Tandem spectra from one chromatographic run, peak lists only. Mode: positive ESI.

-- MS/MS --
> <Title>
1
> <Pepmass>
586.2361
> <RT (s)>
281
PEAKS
[180.106]=32
[182.086]=46
[295.169]=139
[323.164]=83
[343.168]=999
[411.234]=37
[429.230]=40
[445.225]=49
[447.241]=60
[448.245]=33
[463.220]=38
[466.238]=104
[467.246]=41
[487.345]=50
[527.205]=47
[545.212]=49
[563.222]=96
[564.227]=33

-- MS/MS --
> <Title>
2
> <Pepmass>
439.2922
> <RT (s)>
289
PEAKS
[85.034]=194
[103.081]=316
[123.048]=530
[131.075]=999
[132.079]=115
[137.064]=755
[144.107]=91
[149.102]=75
[159.121]=95
[163.080]=111
[249.186]=114
[250.147]=90
[277.183]=340
[308.074]=278
[351.091]=183
[379.213]=84
[422.162]=72
[439.291]=112

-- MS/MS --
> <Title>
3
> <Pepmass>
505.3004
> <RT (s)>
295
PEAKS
[109.106]=17
[147.122]=17
[157.107]=17
[355.268]=112
[356.270]=15
[373.276]=44
[381.192]=17
[411.250]=16
[433.279]=417
[434.286]=109
[435.292]=19
[447.295]=39
[448.304]=19
[472.323]=13
[502.322]=16
[503.291]=49
[503.334]=43
[505.301]=999

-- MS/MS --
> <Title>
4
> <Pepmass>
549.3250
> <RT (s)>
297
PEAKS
[137.065]=17
[159.120]=17
[355.267]=35
[381.319]=39
[399.327]=33
[427.200]=19
[430.305]=19
[445.209]=21
[455.316]=62
[463.215]=32
[477.303]=307
[478.309]=83
[479.312]=21
[491.325]=16
[529.351]=21
[546.318]=38
[547.358]=237
[549.325]=999

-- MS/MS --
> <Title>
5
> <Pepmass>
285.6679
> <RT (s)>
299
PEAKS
[95.091]=125
[105.075]=187
[133.105]=126
[145.105]=122
[147.122]=110
[159.122]=233
[187.110]=142
[191.109]=144
[196.098]=154
[197.111]=171
[200.117]=140
[203.105]=119
[206.118]=475
[215.123]=723
[224.128]=999
[233.133]=282
[269.109]=130
[271.124]=149

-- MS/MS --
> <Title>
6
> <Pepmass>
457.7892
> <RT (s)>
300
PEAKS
[95.090]=70
[107.090]=54
[109.105]=55
[147.122]=83
[149.100]=223
[159.122]=80
[161.138]=66
[189.129]=57
[213.170]=51
[355.265]=159
[356.266]=52
[387.237]=90
[389.253]=999
[390.259]=129
[429.234]=94
[431.268]=106
[445.204]=67
[447.245]=159

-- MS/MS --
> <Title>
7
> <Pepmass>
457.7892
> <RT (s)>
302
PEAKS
[95.090]=121
[105.074]=103
[107.091]=70
[109.105]=92
[135.122]=86
[145.106]=103
[149.100]=305
[159.122]=148
[189.131]=82
[203.147]=76
[351.186]=107
[355.265]=190
[389.253]=999
[390.259]=110
[409.187]=74
[427.202]=70
[429.235]=88
[447.246]=214

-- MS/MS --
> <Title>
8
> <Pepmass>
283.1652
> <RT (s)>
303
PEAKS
[81.075]=118
[105.075]=165
[119.091]=122
[145.105]=149
[157.104]=127
[159.122]=312
[161.138]=148
[187.110]=180
[190.098]=126
[191.108]=120
[197.110]=144
[200.119]=295
[206.119]=588
[215.124]=756
[217.079]=113
[224.128]=999
[233.134]=328
[269.109]=123

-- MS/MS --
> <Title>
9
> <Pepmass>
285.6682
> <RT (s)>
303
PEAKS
[105.075]=153
[119.090]=100
[133.106]=100
[145.106]=113
[147.122]=112
[159.121]=222
[161.137]=137
[187.110]=133
[191.108]=101
[197.112]=135
[200.118]=227
[203.105]=106
[206.118]=481
[215.123]=730
[224.129]=999
[233.133]=340
[269.109]=110
[271.125]=126

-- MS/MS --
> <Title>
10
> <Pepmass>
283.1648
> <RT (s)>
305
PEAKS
[105.075]=230
[107.089]=180
[133.105]=153
[145.106]=190
[159.122]=252
[161.136]=163
[169.075]=162
[187.111]=214
[197.113]=273
[200.117]=232
[203.064]=206
[206.119]=483
[215.123]=963
[223.121]=287
[224.129]=999
[232.126]=199
[233.133]=372
[271.126]=165

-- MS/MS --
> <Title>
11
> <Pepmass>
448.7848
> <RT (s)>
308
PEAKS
[121.104]=53
[133.106]=64
[135.121]=68
[145.106]=63
[147.120]=85
[159.121]=149
[161.138]=70
[337.255]=61
[355.266]=217
[356.271]=75
[373.278]=69
[411.222]=81
[429.233]=301
[430.236]=72
[437.275]=51
[445.227]=123
[446.280]=81
[447.244]=999

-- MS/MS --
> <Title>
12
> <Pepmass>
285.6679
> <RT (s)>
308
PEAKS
[95.091]=115
[98.981]=77
[105.074]=94
[133.106]=112
[145.106]=99
[157.106]=79
[159.122]=102
[181.093]=77
[187.108]=75
[196.098]=130
[197.113]=98
[200.118]=114
[203.105]=79
[206.118]=331
[215.123]=672
[224.128]=999
[233.133]=311
[269.109]=83

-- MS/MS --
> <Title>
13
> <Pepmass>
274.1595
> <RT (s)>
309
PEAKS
[81.074]=213
[93.075]=267
[95.092]=166
[98.981]=154
[107.091]=229
[133.105]=242
[145.105]=159
[157.104]=220
[159.121]=220
[187.093]=163
[187.106]=181
[196.099]=201
[200.117]=161
[206.119]=342
[215.122]=639
[217.076]=162
[224.128]=999
[233.135]=169

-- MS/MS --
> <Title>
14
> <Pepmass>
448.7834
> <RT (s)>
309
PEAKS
[124.080]=87
[133.105]=81
[140.111]=63
[147.122]=59
[149.137]=52
[159.121]=149
[161.136]=56
[195.141]=64
[253.195]=68
[355.266]=292
[356.268]=71
[373.275]=71
[411.221]=71
[429.233]=294
[430.237]=96
[445.229]=94
[446.280]=95
[447.243]=999

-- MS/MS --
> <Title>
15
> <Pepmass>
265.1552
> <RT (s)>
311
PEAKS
[81.074]=231
[93.075]=328
[95.090]=234
[105.075]=214
[107.091]=245
[119.091]=215
[131.090]=372
[145.107]=320
[147.121]=186
[159.121]=428
[183.089]=208
[190.099]=247
[196.099]=187
[206.119]=583
[215.124]=808
[223.122]=237
[224.128]=999
[233.132]=406

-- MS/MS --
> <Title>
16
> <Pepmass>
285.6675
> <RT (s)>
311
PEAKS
[81.076]=90
[95.090]=133
[133.105]=99
[145.105]=106
[159.120]=157
[161.137]=104
[187.109]=116
[190.097]=90
[196.098]=137
[197.112]=109
[200.119]=110
[203.106]=93
[206.118]=466
[215.123]=706
[224.128]=999
[233.134]=339
[242.139]=92
[269.108]=96

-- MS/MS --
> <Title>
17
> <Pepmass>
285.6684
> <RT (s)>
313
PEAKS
[95.090]=132
[105.075]=131
[107.090]=90
[119.091]=84
[133.105]=97
[145.104]=144
[159.122]=247
[187.110]=149
[196.099]=128
[196.115]=108
[197.112]=155
[200.118]=125
[206.118]=385
[215.124]=781
[224.128]=999
[233.134]=384
[242.139]=134
[269.108]=84

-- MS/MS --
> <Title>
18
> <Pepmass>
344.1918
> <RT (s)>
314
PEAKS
[79.058]=47
[81.076]=67
[95.091]=100
[133.103]=42
[135.120]=53
[139.026]=129
[155.148]=214
[187.041]=85
[222.189]=474
[223.175]=88
[239.150]=999
[240.152]=120
[240.202]=129
[241.144]=50
[258.155]=74
[280.182]=76
[284.166]=54
[344.189]=68

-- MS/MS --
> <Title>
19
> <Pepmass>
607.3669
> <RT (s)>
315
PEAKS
[148.081]=18
[166.091]=42
[289.154]=24
[301.157]=27
[447.243]=24
[467.248]=57
[485.257]=196
[486.260]=36
[487.270]=18
[535.346]=195
[536.350]=72
[563.225]=29
[565.214]=52
[572.331]=21
[583.223]=35
[605.334]=18
[605.370]=34
[607.368]=999

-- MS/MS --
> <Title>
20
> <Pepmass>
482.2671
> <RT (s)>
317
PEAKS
[86.102]=168
[132.085]=112
[158.101]=381
[160.080]=155
[162.117]=95
[169.138]=178
[176.111]=947
[177.116]=156
[188.147]=372
[245.167]=230
[279.173]=154
[289.194]=839
[290.198]=214
[317.184]=275
[335.192]=999
[336.193]=195
[353.203]=735
[354.205]=147

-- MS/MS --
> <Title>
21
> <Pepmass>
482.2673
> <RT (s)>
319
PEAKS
[158.101]=176
[162.119]=77
[169.138]=108
[176.111]=498
[177.115]=77
[188.147]=175
[241.158]=173
[245.167]=89
[279.172]=83
[289.194]=432
[290.198]=94
[317.182]=158
[335.193]=999
[336.195]=166
[353.202]=656
[354.207]=114
[355.266]=55
[463.238]=55

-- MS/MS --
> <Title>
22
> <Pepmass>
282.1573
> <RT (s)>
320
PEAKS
[95.090]=107
[107.090]=131
[121.107]=101
[131.092]=141
[145.107]=110
[147.120]=115
[149.098]=115
[161.137]=122
[195.108]=132
[196.097]=108
[205.109]=312
[210.114]=111
[214.114]=619
[215.122]=154
[223.119]=999
[224.128]=311
[232.126]=511
[241.131]=188

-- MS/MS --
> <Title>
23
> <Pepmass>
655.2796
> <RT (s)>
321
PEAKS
[137.066]=13
[159.120]=11
[177.059]=20
[266.109]=25
[353.249]=12
[355.265]=74
[356.272]=29
[373.275]=44
[374.278]=13
[399.207]=25
[431.276]=13
[465.255]=20
[520.241]=13
[596.267]=18
[597.265]=14
[652.400]=38
[653.394]=18
[655.277]=999

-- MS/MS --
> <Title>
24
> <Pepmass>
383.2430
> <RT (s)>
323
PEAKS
[135.083]=23
[151.079]=82
[163.078]=49
[175.116]=25
[229.200]=22
[247.209]=27
[275.202]=48
[292.230]=38
[346.277]=130
[347.280]=27
[348.285]=22
[350.309]=159
[351.312]=41
[363.303]=85
[367.336]=103
[368.335]=21
[381.318]=23
[383.243]=999

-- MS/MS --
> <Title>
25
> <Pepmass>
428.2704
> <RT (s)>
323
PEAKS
[85.034]=42
[105.075]=37
[133.106]=55
[135.122]=38
[145.106]=64
[147.122]=65
[159.121]=77
[161.137]=53
[199.153]=61
[213.167]=73
[227.183]=43
[245.156]=77
[261.189]=37
[337.256]=70
[355.266]=999
[356.270]=252
[373.276]=119
[411.222]=149

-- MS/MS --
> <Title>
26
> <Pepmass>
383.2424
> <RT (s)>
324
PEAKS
[83.091]=26
[93.074]=29
[95.091]=32
[131.088]=21
[135.084]=30
[151.078]=91
[163.079]=77
[175.115]=27
[177.131]=23
[257.193]=26
[275.205]=51
[292.232]=34
[346.276]=117
[350.306]=119
[363.303]=76
[367.334]=69
[381.256]=24
[383.242]=999

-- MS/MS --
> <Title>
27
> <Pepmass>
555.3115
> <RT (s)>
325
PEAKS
[85.034]=190
[119.089]=54
[122.031]=52
[130.091]=131
[133.105]=53
[144.107]=113
[164.042]=37
[183.071]=42
[189.168]=82
[203.183]=54
[231.178]=37
[243.148]=39
[274.114]=79
[333.209]=202
[334.212]=47
[394.298]=40
[455.312]=48
[555.312]=999

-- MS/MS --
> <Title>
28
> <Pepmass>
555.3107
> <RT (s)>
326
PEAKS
[85.034]=203
[119.091]=64
[122.031]=71
[130.091]=90
[131.074]=172
[144.107]=143
[183.068]=50
[189.168]=92
[203.183]=68
[231.178]=50
[274.112]=75
[277.091]=49
[333.208]=243
[334.214]=53
[455.313]=233
[456.318]=64
[511.337]=63
[555.311]=999

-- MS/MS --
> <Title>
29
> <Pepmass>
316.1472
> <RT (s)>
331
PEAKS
[120.086]=63
[121.093]=72
[124.079]=134
[138.095]=96
[166.093]=42
[178.058]=34
[180.106]=999
[181.110]=86
[196.068]=90
[204.038]=112
[206.050]=55
[214.082]=55
[222.049]=195
[224.063]=84
[240.057]=383
[241.059]=49
[242.073]=139
[258.066]=145

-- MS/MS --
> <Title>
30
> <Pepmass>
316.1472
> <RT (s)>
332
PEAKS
[83.092]=96
[120.087]=64
[121.105]=68
[124.080]=154
[135.122]=49
[138.097]=81
[160.048]=46
[180.106]=999
[181.107]=101
[196.070]=58
[204.039]=148
[206.051]=79
[222.048]=262
[224.060]=86
[240.058]=501
[241.063]=68
[242.075]=104
[258.071]=145

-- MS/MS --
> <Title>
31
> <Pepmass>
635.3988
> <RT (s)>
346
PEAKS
[536.237]=21
[537.239]=7
[563.378]=190
[564.381]=56
[565.384]=9
[635.399]=999

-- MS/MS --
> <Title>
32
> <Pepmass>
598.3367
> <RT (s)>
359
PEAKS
[146.064]=520
[147.065]=61
[162.058]=999
[163.063]=118
[190.053]=604
[191.058]=100
[208.064]=823
[209.067]=93
[227.145]=59
[297.128]=144
[311.143]=147
[319.245]=61
[337.257]=163
[338.257]=59
[355.264]=743
[356.268]=250
[462.269]=255
[463.276]=61

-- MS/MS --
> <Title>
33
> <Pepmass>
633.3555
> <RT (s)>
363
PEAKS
[85.034]=193
[91.060]=45
[117.074]=37
[119.091]=38
[122.033]=64
[130.091]=140
[131.089]=39
[133.106]=38
[144.106]=86
[183.069]=44
[274.111]=51
[411.254]=51
[412.258]=37
[472.341]=36
[536.237]=41
[563.377]=187
[564.378]=40
[633.358]=999

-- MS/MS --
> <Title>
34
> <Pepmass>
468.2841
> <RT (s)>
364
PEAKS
[93.075]=69
[95.091]=67
[131.073]=73
[135.122]=72
[145.106]=95
[157.104]=66
[177.167]=69
[184.076]=372
[187.151]=92
[189.167]=59
[194.110]=94
[201.101]=104
[313.175]=61
[351.254]=85
[432.272]=344
[432.776]=170
[449.259]=100
[468.281]=999

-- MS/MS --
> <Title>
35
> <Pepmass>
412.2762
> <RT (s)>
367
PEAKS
[107.090]=95
[109.106]=111
[121.106]=122
[133.105]=132
[135.122]=116
[147.121]=145
[149.135]=119
[161.137]=113
[201.167]=79
[207.143]=78
[215.184]=133
[221.157]=107
[247.172]=142
[261.186]=92
[275.206]=90
[357.281]=999
[358.286]=193
[395.228]=77

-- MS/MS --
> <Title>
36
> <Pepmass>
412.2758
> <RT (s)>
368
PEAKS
[107.091]=102
[109.106]=110
[121.108]=99
[133.106]=95
[135.122]=141
[145.106]=88
[147.121]=155
[149.137]=172
[161.136]=140
[163.152]=91
[201.167]=94
[215.183]=162
[221.157]=86
[247.174]=117
[261.188]=105
[357.281]=999
[358.287]=199
[395.228]=120

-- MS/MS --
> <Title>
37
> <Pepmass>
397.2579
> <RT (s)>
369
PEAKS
[99.051]=28
[109.106]=47
[119.090]=27
[121.106]=28
[133.066]=26
[133.106]=32
[135.123]=49
[147.121]=43
[149.137]=34
[161.139]=46
[175.151]=48
[195.140]=38
[215.183]=65
[229.198]=26
[357.283]=136
[358.284]=52
[395.231]=38
[397.259]=999

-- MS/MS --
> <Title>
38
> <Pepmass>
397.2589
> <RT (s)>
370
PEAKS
[85.032]=76
[99.050]=55
[107.091]=39
[109.106]=65
[119.092]=60
[123.122]=73
[131.091]=41
[133.066]=42
[135.123]=97
[147.122]=57
[149.136]=39
[161.138]=75
[173.135]=38
[195.142]=42
[203.179]=40
[275.203]=51
[357.283]=207
[397.258]=999

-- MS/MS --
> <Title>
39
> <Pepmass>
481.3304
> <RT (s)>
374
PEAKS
[109.104]=23
[149.101]=96
[161.135]=27
[184.075]=34
[191.110]=32
[299.261]=129
[306.283]=359
[307.285]=108
[397.272]=68
[398.273]=34
[437.263]=118
[438.272]=33
[447.256]=31
[449.252]=24
[450.263]=42
[468.272]=29
[479.277]=35
[481.330]=999

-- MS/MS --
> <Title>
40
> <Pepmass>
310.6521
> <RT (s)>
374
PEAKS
[119.090]=106
[131.092]=106
[145.105]=117
[147.122]=108
[159.121]=132
[186.027]=125
[202.022]=139
[204.039]=116
[220.031]=301
[222.048]=200
[230.016]=248
[238.042]=318
[240.058]=326
[248.026]=610
[254.205]=112
[266.037]=999
[267.041]=120
[284.049]=165

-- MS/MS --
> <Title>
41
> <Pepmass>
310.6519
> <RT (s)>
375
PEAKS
[107.090]=98
[133.106]=129
[145.105]=133
[186.026]=130
[199.152]=105
[202.019]=178
[204.037]=174
[220.032]=256
[222.046]=189
[230.017]=185
[238.043]=378
[240.056]=341
[248.026]=547
[249.030]=101
[254.206]=98
[266.037]=999
[267.042]=123
[284.047]=150

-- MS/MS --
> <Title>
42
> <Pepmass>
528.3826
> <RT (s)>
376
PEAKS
[95.093]=54
[109.105]=58
[121.107]=57
[135.120]=48
[142.031]=999
[147.122]=35
[227.160]=32
[261.147]=30
[266.036]=44
[283.245]=31
[355.266]=40
[411.198]=70
[429.204]=100
[430.219]=32
[447.223]=45
[525.288]=43
[526.291]=41

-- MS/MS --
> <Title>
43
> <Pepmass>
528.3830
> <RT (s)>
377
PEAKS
[109.107]=53
[121.106]=38
[142.030]=999
[143.034]=49
[145.105]=40
[147.123]=33
[149.137]=60
[175.153]=39
[184.082]=36
[205.200]=42
[266.040]=34
[355.269]=33
[411.194]=77
[413.196]=34
[429.206]=95
[449.254]=39
[525.356]=45
[526.291]=34

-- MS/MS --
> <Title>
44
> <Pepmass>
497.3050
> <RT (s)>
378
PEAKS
[131.074]=79
[133.106]=35
[135.117]=43
[153.071]=39
[165.095]=48
[184.080]=73
[194.114]=35
[195.005]=49
[230.119]=47
[333.243]=106
[367.217]=40
[385.227]=39
[461.292]=229
[461.794]=171
[462.291]=57
[494.314]=35
[495.311]=132
[497.310]=999

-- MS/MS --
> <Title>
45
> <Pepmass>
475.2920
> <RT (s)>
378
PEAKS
[131.075]=116
[149.100]=210
[161.137]=76
[189.131]=113
[201.098]=73
[230.125]=73
[291.164]=72
[306.282]=337
[413.235]=129
[431.250]=136
[432.247]=87
[439.277]=235
[439.779]=171
[449.260]=261
[450.264]=107
[467.270]=131
[473.327]=92
[475.292]=999

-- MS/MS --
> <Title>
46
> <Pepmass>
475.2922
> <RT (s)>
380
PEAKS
[107.092]=58
[121.107]=57
[131.076]=85
[147.122]=56
[149.101]=233
[165.095]=67
[306.281]=281
[307.283]=58
[413.237]=116
[431.248]=175
[439.282]=355
[439.784]=156
[449.262]=252
[450.264]=79
[467.263]=92
[473.279]=59
[473.326]=96
[475.293]=999

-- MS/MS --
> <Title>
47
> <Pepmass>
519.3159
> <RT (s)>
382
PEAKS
[104.111]=55
[125.004]=61
[131.074]=72
[165.097]=59
[184.077]=721
[413.243]=94
[431.247]=250
[432.255]=97
[433.255]=58
[449.260]=692
[450.263]=155
[467.268]=506
[468.275]=92
[469.273]=58
[483.299]=219
[483.807]=148
[517.351]=468
[519.319]=999

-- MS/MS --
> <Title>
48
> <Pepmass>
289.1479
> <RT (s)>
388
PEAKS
[81.077]=56
[154.947]=52
[209.089]=70
[218.063]=65
[233.085]=999
[234.084]=124
[289.146]=159

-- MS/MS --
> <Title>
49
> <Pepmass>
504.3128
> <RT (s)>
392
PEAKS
[95.092]=36
[131.074]=94
[155.014]=41
[161.137]=29
[181.079]=29
[201.102]=37
[213.163]=31
[230.121]=49
[259.139]=43
[361.275]=27
[468.299]=319
[468.804]=168
[469.801]=29
[485.295]=28
[501.301]=39
[501.352]=95
[502.368]=59
[504.312]=999

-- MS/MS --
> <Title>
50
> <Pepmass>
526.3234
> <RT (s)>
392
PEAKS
[103.078]=23
[107.092]=20
[117.099]=20
[131.075]=88
[142.032]=51
[149.135]=21
[165.094]=40
[174.094]=23
[180.079]=19
[201.102]=64
[222.134]=38
[230.116]=30
[259.143]=35
[490.313]=363
[490.818]=227
[491.320]=68
[491.813]=30
[526.326]=999

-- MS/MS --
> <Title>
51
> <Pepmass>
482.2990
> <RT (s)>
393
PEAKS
[131.080]=56
[149.102]=77
[172.083]=39
[174.098]=35
[181.082]=35
[189.130]=63
[201.100]=65
[230.121]=52
[259.138]=36
[308.296]=309
[309.297]=49
[315.237]=63
[446.287]=212
[446.790]=203
[447.289]=62
[479.277]=61
[480.276]=37
[482.298]=999

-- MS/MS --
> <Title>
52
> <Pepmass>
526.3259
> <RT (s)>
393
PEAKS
[103.081]=28
[109.106]=16
[131.075]=65
[142.030]=57
[165.096]=26
[166.097]=13
[181.087]=12
[201.100]=14
[230.121]=23
[259.140]=17
[260.142]=12
[261.142]=12
[313.173]=20
[449.250]=13
[490.316]=238
[490.813]=177
[491.317]=60
[526.325]=999

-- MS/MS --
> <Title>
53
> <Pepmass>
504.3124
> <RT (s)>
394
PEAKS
[104.112]=41
[109.109]=29
[121.104]=30
[131.073]=49
[174.095]=30
[175.148]=24
[184.077]=36
[194.111]=24
[195.010]=26
[201.101]=41
[230.124]=29
[468.302]=297
[468.800]=126
[469.302]=65
[501.356]=68
[502.309]=28
[502.359]=49
[504.311]=999

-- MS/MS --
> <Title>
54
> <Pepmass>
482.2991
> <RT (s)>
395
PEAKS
[131.076]=38
[149.100]=61
[181.085]=41
[189.127]=50
[201.102]=56
[230.120]=38
[299.261]=55
[308.298]=235
[309.303]=62
[315.231]=34
[333.242]=40
[441.240]=44
[446.287]=194
[446.791]=135
[447.291]=39
[479.278]=36
[480.300]=44
[482.299]=999

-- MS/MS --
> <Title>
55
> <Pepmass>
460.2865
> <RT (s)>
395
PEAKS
[107.091]=69
[119.087]=104
[121.105]=81
[123.122]=76
[133.105]=63
[135.123]=112
[147.123]=75
[149.100]=444
[151.080]=795
[152.082]=109
[189.131]=127
[191.111]=210
[201.100]=74
[203.151]=68
[205.124]=68
[230.125]=62
[424.278]=71
[460.287]=999

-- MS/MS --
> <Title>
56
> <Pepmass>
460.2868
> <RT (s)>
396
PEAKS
[95.091]=67
[107.091]=57
[109.106]=107
[121.104]=58
[131.090]=58
[135.124]=84
[149.101]=271
[151.081]=670
[152.083]=52
[161.139]=60
[189.131]=177
[191.109]=204
[203.144]=61
[205.127]=127
[375.204]=53
[424.272]=81
[457.284]=67
[460.286]=999

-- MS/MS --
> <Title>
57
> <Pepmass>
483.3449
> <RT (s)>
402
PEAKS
[95.090]=16
[151.081]=23
[165.094]=21
[299.260]=24
[308.294]=53
[350.245]=17
[431.182]=17
[446.281]=32
[480.273]=18
[481.331]=164
[483.347]=999

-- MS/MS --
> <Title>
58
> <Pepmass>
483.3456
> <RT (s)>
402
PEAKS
[149.100]=16
[165.096]=15
[184.078]=20
[308.300]=24
[309.298]=12
[313.282]=16
[335.195]=13
[353.210]=13
[446.287]=20
[463.282]=14
[464.283]=15
[481.296]=172
[483.345]=999

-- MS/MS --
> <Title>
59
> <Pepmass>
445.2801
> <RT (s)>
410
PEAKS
[107.092]=72
[109.106]=77
[123.122]=75
[149.099]=292
[151.079]=89
[161.137]=92
[165.094]=115
[173.089]=91
[174.097]=110
[189.130]=188
[201.100]=233
[203.146]=95
[223.130]=81
[230.120]=160
[409.269]=360
[409.772]=113
[410.276]=73
[445.279]=999

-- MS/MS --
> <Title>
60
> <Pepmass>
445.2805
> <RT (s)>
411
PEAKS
[121.105]=53
[149.099]=216
[151.081]=63
[160.060]=47
[165.093]=106
[174.096]=59
[181.081]=72
[189.085]=51
[189.128]=111
[194.109]=103
[199.152]=77
[201.098]=144
[223.132]=72
[230.122]=95
[288.159]=49
[409.270]=197
[409.768]=77
[445.281]=999

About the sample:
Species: Mus musculus
Instrument: impact
This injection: material: feces; latitude and longitude as deposited: 32.84 N, 117.26 W; extract: 50% methanol; infection phase: post; treatment: Trypanosoma cruzi infection (CL+Luc); time: day 7 post-infection; method: LC-MS C18 positive ESI, maXis Impact; health: Chagas disease (infected)
Repository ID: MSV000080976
